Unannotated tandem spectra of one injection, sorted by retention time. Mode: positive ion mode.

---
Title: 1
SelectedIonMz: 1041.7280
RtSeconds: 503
mz: [97.0652,271.1935,341.3407,477.4686,528.3715,991.6730,1037.7501,1037.8082,1039.7533,1041.7275]
height: [1.9,1.3,1.8,1.5,1.3,1.9,2.3,1.9,1.3,100.0]

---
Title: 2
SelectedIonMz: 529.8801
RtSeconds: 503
mz: [85.1010,90.0620,135.1046,153.0888,177.1187,227.1269,320.2219,383.3287,510.3781,527.3904]
height: [65.4,76.9,76.0,68.3,77.9,88.5,71.1,100.0,70.2,68.3]

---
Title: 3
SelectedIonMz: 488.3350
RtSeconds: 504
mz: [89.0485,117.0886,133.0817,195.1268,221.1484,234.1231,235.1374,251.1258,280.8176,486.3425]
height: [41.7,41.2,100.0,37.2,44.7,47.7,76.4,51.3,43.2,43.2]

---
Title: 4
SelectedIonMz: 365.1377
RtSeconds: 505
mz: [116.9715,167.1485,177.0828,233.1639,273.2591,362.9161,363.1810,363.2505,363.2885,365.1376]
height: [7.1,9.6,8.8,4.7,5.5,2.5,15.5,5.3,4.4,100.0]

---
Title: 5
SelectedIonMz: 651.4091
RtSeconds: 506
mz: [233.1340,291.1982,332.2272,375.3482,477.3255,523.2877,648.4808,649.4401,649.4855,649.5441]
height: [74.3,60.7,61.5,79.4,60.7,61.5,97.4,78.6,100.0,76.1]

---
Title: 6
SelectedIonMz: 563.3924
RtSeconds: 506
mz: [130.0981,165.0609,237.2197,262.0754,281.3187,282.2867,283.2671,309.1999,561.3212,563.3904]
height: [4.4,4.5,11.0,4.7,5.0,6.0,5.2,5.8,6.4,100.0]

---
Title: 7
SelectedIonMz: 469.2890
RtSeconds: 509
mz: [137.0978,143.0839,195.1266,226.2114,279.1615,466.3569,466.3841,467.2798,467.3711,469.2826]
height: [13.2,18.3,15.1,13.4,14.1,19.1,15.3,16.5,19.5,100.0]

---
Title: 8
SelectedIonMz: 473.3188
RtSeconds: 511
mz: [191.1826,249.0745,305.1362,307.2698,361.1941,362.1967,417.2622,471.2403,471.3585,473.3226]
height: [13.6,15.6,38.3,12.5,86.2,22.0,64.8,19.5,17.9,100.0]

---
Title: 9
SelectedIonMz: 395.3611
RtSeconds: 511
mz: [95.0828,159.1134,187.1564,202.1381,227.1751,235.2287,261.2585,361.1779,393.2923,395.3623]
height: [25.0,37.2,22.5,20.0,19.4,18.9,23.9,20.3,56.4,100.0]

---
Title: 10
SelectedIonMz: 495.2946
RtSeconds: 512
mz: [99.0406,136.1224,167.1319,195.1087,244.1883,270.2355,275.1147,369.1011,493.3832,495.2951]
height: [20.8,15.8,21.9,24.3,15.8,21.4,16.1,15.0,16.1,100.0]

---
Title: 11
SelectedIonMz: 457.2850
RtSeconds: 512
mz: [107.0866,123.0412,125.0568,189.1613,211.1486,265.2483,439.3447,455.2486,455.3200,457.2816]
height: [19.0,29.6,26.1,35.1,19.8,19.5,21.8,19.3,22.1,100.0]

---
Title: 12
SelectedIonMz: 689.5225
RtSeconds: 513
mz: [115.0747,269.2418,281.2534,687.4565,689.5267]
height: [0.8,0.6,0.8,1.0,100.0]

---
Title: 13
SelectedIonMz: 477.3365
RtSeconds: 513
mz: [95.0808,98.9919,129.0922,135.1167,157.0867,163.1107,169.1261,243.1343,309.2024,475.3122]
height: [80.4,93.1,80.4,95.4,77.0,100.0,72.4,81.6,66.6,94.2]

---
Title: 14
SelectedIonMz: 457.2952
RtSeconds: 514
mz: [115.0773,173.0916,179.1410,203.0240,215.1322,297.2853,323.2951,347.1720,455.2250,457.2902]
height: [7.8,7.1,5.2,5.0,7.3,8.7,6.7,4.5,10.6,100.0]

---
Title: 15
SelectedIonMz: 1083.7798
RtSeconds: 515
mz: [115.0722,143.1055,197.0764,228.1227,281.2480,565.3241,1079.7762,1079.8376,1081.6931,1083.7664]
height: [3.4,4.0,3.5,3.9,3.9,4.2,3.9,3.4,4.8,100.0]

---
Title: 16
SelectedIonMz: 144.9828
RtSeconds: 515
mz: [85.0391,104.0731,121.9642,122.1188,122.9611,131.9624,144.9807]
height: [7.0,4.3,66.4,1.8,5.8,6.3,100.0]

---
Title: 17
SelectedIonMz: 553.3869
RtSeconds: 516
mz: [133.0855,195.1204,280.2478,298.2817,363.1954,534.4789,535.4574,550.6298,551.3809,553.3799]
height: [45.8,41.8,41.8,35.5,37.3,63.1,96.9,48.9,36.9,100.0]

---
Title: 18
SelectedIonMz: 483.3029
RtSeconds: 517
mz: [165.0801,165.1344,230.1580,303.2411,353.2897,465.4189,481.1697,481.2433,481.3724,483.3031]
height: [12.8,14.1,13.5,10.0,22.1,13.4,10.8,28.4,10.2,100.0]

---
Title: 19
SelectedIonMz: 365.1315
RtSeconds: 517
mz: [111.1133,128.1031,163.1528,189.1520,217.1139,277.1439,349.2185,363.1682,363.2140,365.1324]
height: [9.6,12.2,11.9,10.5,12.2,11.3,10.1,10.1,19.0,100.0]

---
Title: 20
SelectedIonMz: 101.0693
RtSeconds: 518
mz: [100.0484,100.0738,101.0669]
height: [21.3,29.7,100.0]

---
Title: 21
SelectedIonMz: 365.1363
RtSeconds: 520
mz: [139.1075,227.1802,237.1428,249.1530,307.1500,325.3192,337.2066,347.1895,363.1510,365.1393]
height: [7.9,6.8,6.5,7.1,6.0,7.0,6.2,7.9,7.0,100.0]

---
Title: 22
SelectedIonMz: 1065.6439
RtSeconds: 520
mz: [115.1106,127.0790,381.2467,419.2444,431.2168,500.2192,619.3986,687.3645,795.5380,1065.6454]
height: [19.5,34.6,23.3,24.7,24.3,19.2,26.0,20.5,19.2,100.0]

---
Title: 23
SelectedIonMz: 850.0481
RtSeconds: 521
mz: [267.2297,281.2662,431.9478,543.9536,584.9818,675.9739,808.0027,809.0024,847.5034,847.5759]
height: [5.2,5.5,5.9,10.2,6.1,16.9,100.0,12.7,5.6,7.6]

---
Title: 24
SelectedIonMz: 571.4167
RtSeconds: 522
mz: [115.1111,117.0909,173.1538,175.1325,214.1549,231.1978,233.1796,313.2365,552.5002,553.5060]
height: [88.5,36.8,100.0,28.1,14.1,30.3,22.4,29.3,25.8,17.9]

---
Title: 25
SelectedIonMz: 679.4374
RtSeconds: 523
mz: [87.0430,209.0776,237.1297,363.2070,365.1346,411.1889,677.4147,677.4698,677.4962,679.4345]
height: [5.9,6.4,4.7,4.8,4.9,4.9,5.4,13.2,11.7,100.0]

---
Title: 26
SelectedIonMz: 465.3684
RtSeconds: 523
mz: [93.0690,195.1411,205.0759,297.0899,299.0640,319.1681,428.2419,462.2771,463.3291,463.3799]
height: [52.8,77.4,50.9,50.0,49.0,67.0,50.0,49.0,75.5,100.0]

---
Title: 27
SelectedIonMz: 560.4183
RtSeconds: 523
mz: [115.1114,117.0906,173.1521,174.1529,175.1331,233.1755,234.1783,291.2148,443.3162,557.4102]
height: [43.4,100.0,67.7,18.9,84.0,23.1,15.5,21.1,15.1,15.6]

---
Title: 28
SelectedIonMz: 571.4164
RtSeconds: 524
mz: [81.0283,101.0959,115.1118,117.0917,173.1582,175.1352,231.1987,233.1762,243.1786,289.2373]
height: [31.7,16.6,78.9,33.0,100.0,27.5,35.0,38.6,18.0,21.2]

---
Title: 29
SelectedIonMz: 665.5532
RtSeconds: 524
mz: [163.0574,251.1642,265.2505,299.0526,299.0947,359.0303,360.0536,429.0880,430.0862,663.4240]
height: [39.3,35.7,33.3,34.1,37.3,43.6,36.1,100.0,71.4,34.9]

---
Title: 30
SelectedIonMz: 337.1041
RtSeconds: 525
mz: [109.0602,123.1181,129.0380,163.1475,195.1493,219.0909,254.2578,335.1725,335.2139,337.1041]
height: [4.3,5.7,6.3,4.4,4.3,5.0,5.0,11.1,3.8,100.0]

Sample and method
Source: Homo sapiens
Acquired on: maXis
Preparation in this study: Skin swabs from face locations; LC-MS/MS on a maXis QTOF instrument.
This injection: time: end of washout, week 4; treatment: no cleanser (washout, water only); material: facial skin swab
Study: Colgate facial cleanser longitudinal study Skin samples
